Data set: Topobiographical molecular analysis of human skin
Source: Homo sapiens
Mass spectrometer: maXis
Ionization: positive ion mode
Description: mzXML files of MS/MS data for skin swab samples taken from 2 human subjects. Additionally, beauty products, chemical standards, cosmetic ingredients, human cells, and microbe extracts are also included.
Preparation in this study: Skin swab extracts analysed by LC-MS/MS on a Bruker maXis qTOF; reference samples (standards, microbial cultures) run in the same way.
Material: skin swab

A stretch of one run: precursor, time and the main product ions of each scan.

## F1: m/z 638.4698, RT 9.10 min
638.466 100.00
636.487 36.02
635.989 92.91
635.486 87.79
627.976 10.94
627.476 20.70
626.973 17.72
173.153 16.82
117.091 9.60
115.110 9.60

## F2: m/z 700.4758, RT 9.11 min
700.474 100.00
698.544 7.42
697.547 13.49
501.376 7.42
361.239 8.26
321.153 11.98
309.277 73.68
233.171 6.58
228.134 7.25
201.127 8.09

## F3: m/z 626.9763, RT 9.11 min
626.970 43.73
624.443 28.91
623.439 100.00
411.366 19.69
341.266 23.02
269.717 22.77
233.173 19.18
215.125 15.60
209.079 15.60
174.154 17.91

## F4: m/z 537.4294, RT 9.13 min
537.428 100.00
535.427 14.28
397.272 53.96
383.254 48.24
244.102 18.09
243.098 49.19
239.158 11.11
145.122 16.19
99.042 9.20
98.980 20.31

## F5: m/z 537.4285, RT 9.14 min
537.428 100.00
535.431 14.48
398.272 18.75
397.269 43.09
384.259 21.72
383.255 35.52
243.100 76.95
239.161 19.08
145.102 18.42
98.983 15.14

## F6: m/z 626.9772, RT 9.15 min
626.975 100.00
625.462 46.24
624.799 54.83
623.440 80.13
411.362 53.76
341.267 43.02
233.174 44.63
231.194 43.02
173.152 74.17
115.111 69.34

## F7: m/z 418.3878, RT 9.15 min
402.221 8.11
401.361 5.61
401.219 17.68
284.264 20.58
283.261 100.00
201.105 6.45
177.086 5.20
163.145 5.61
121.033 5.20
110.066 5.40

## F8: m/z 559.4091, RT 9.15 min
559.410 100.00
557.417 13.05
539.427 8.22
265.083 11.35
211.133 8.94
209.116 10.87
185.111 7.73
178.088 10.14
177.092 12.81
167.104 7.73

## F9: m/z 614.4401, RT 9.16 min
614.438 100.00
599.449 75.78
473.310 36.87
342.269 27.64
341.266 53.56
327.251 90.77
309.276 62.11
255.195 58.35
129.052 31.74
111.042 36.18

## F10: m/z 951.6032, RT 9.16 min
951.602 100.00
948.648 15.66
641.308 12.45
614.430 11.24
523.884 10.44
423.191 10.04
419.299 10.04
311.290 12.85
296.163 16.47
243.065 12.45

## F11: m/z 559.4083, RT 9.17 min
559.408 100.00
556.453 8.19
523.424 8.76
521.420 9.61
411.378 8.47
234.241 7.34
209.116 9.89
186.125 8.19
185.111 8.76
177.089 8.19

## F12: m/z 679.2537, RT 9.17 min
677.626 19.89
677.499 14.82
677.422 10.50
676.613 14.82
477.375 10.32
366.139 27.95
365.133 100.00
337.104 61.33
284.261 11.44
283.261 42.58

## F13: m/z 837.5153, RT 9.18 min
837.510 100.00
835.559 40.45
834.698 14.33
834.488 18.15
833.487 19.75
366.134 23.89
365.131 71.97
311.293 14.65
310.277 16.88
177.090 11.15

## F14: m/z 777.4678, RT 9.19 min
777.465 100.00
775.564 18.27
775.551 12.95
774.559 12.95
418.186 12.29
417.188 29.25
400.185 13.29
399.176 13.29
395.368 15.61
327.115 12.29

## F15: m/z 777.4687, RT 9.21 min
777.466 100.00
775.585 8.54
497.159 10.50
418.191 12.10
417.188 28.83
400.182 15.31
399.177 17.26
378.202 13.17
177.088 30.25
175.011 9.97

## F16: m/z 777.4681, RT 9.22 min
777.465 100.00
497.151 11.21
418.186 6.37
417.186 27.54
399.177 16.69
377.192 7.35
178.094 6.28
177.090 14.36
175.011 5.65
105.032 8.07

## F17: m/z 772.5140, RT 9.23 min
769.559 12.21
756.487 35.79
755.488 54.10
417.192 15.78
378.199 39.38
377.194 100.00
177.089 35.38
112.046 20.63
105.033 25.90
98.982 12.84

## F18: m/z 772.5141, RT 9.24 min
757.496 14.15
756.487 22.09
755.481 48.80
417.184 13.04
381.153 8.75
378.199 23.38
377.195 100.00
177.090 41.19
111.045 9.54
105.033 25.59

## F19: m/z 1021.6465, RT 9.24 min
1021.641 100.00
1018.708 4.02
896.534 3.88
896.491 3.88
895.505 7.63
749.435 5.13
695.395 10.68
423.202 3.61
201.113 3.88
112.053 3.47

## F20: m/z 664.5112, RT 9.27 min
664.509 100.00
662.509 7.24
658.477 4.80
656.996 4.70
656.494 9.50
655.998 9.60
365.136 6.37
173.154 8.81
117.091 5.88
115.111 7.93

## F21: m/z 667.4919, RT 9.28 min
667.488 66.26
665.512 43.31
665.011 61.43
664.507 100.00
656.494 11.24
655.995 11.13
231.192 10.41
173.152 18.81
117.090 8.04
115.111 15.62

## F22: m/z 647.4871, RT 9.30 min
647.485 100.00
645.581 16.11
645.458 16.53
338.107 12.81
337.104 33.47
283.257 15.70
273.196 11.98
141.110 11.16
117.091 24.38
115.108 11.98

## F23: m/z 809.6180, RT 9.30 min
809.612 100.00
806.655 19.23
487.312 13.46
365.137 13.73
310.280 14.84
283.260 61.80
175.132 14.01
173.152 32.95
117.090 19.79
115.110 15.93

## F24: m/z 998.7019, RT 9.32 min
998.698 100.00
994.750 8.37
993.730 7.11
687.455 10.88
686.466 24.28
685.462 54.61
336.221 6.49
335.216 41.00
135.113 7.32
129.065 7.74

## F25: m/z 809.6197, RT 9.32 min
809.615 100.00
807.579 10.86
284.269 16.29
283.262 69.01
233.172 14.68
231.197 12.87
173.153 25.35
133.085 9.45
117.089 14.48
115.109 15.69

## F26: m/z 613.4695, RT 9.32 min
343.267 10.50
342.270 31.74
341.265 100.00
310.279 14.61
309.277 46.58
255.194 14.38
215.125 15.06
177.087 12.33
129.053 10.50
111.044 11.87

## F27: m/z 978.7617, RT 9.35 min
978.762 100.00
685.464 25.73
671.482 28.66
617.295 11.69
335.221 29.25
295.224 11.11
277.216 23.97
165.127 12.87
119.083 14.04
109.098 17.25

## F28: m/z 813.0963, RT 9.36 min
813.097 56.56
811.545 12.80
811.118 41.00
810.617 67.49
810.116 100.00
809.613 78.90
341.263 16.10
284.267 16.78
283.261 14.02
173.152 25.78

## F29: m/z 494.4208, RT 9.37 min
297.277 21.70
194.124 13.99
193.121 100.00
175.111 29.42
163.075 12.70
157.099 12.54
147.116 9.81
133.100 43.41
119.086 11.25
99.042 23.79

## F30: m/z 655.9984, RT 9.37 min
656.000 59.08
654.422 32.96
653.531 40.16
412.365 38.65
411.362 36.74
401.229 33.72
309.277 100.00
270.215 26.15
231.195 22.35
173.154 40.92
